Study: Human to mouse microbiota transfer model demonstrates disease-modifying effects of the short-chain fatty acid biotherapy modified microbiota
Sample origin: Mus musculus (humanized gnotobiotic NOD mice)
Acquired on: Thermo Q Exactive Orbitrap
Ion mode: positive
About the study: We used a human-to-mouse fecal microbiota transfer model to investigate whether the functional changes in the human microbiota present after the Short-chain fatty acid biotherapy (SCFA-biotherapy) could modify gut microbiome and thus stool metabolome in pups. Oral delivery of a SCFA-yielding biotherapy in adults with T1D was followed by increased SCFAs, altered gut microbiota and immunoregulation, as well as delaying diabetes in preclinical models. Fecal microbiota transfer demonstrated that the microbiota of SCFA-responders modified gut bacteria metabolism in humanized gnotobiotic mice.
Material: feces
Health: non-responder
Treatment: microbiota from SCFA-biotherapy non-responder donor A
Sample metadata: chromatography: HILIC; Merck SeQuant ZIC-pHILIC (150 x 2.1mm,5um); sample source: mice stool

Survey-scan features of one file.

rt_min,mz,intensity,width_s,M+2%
12.90,263.1241,1.2e6,36,-
12.90,205.0909,1.0e6,48,-
12.91,256.1178,2.3e6,18,-
12.91,160.0792,1.6e6,16,-
12.91,295.1660,1.1e6,19,-
12.91,432.1487,1.0e6,30,-
12.93,439.1870,1.4e6,34,-
12.93,353.1705,1.1e6,82,-
12.93,253.1186,1.0e6,26,-
12.93,249.1172,1.0e6,15,-
12.94,328.1156,4.9e6,20,-
12.94,199.0832,4.8e6,20,-
12.94,349.1112,2.0e6,34,-
12.94,129.1024,1.9e6,21,-
12.94,418.1995,1.2e6,33,-
12.94,400.2185,1.1e6,20,-
12.94,332.1330,1.1e6,24,-
12.96,492.1694,4.0e6,22,-
12.96,161.1310,3.2e6,12,-
12.96,261.1084,1.7e6,19,-
12.96,344.1337,1.6e6,7,-
12.96,291.1385,1.6e6,36,-
12.96,285.1569,1.2e6,11,-
12.97,470.1875,3.1e6,20,-
12.97,311.1606,2.1e6,29,-
12.97,231.0978,2.0e6,81,-
12.97,265.1118,2.0e6,25,-
12.97,227.0645,1.9e6,14,-
12.97,352.1604,1.4e6,28,-
12.97,309.1078,1.3e6,29,-
12.97,350.0963,1.3e6,20,-
12.97,155.0108,1.1e6,15,-
12.99,204.0983,1.9e6,22,-
12.99,275.1363,1.4e6,23,-
12.99,332.1936,1.1e6,24,-
12.99,320.1262,9.5e5,16,-
13.00,273.1079,1.8e6,15,-
13.00,309.1394,1.3e6,24,-
13.00,476.2362,1.1e6,25,-
13.02,364.1994,2.8e6,17,-
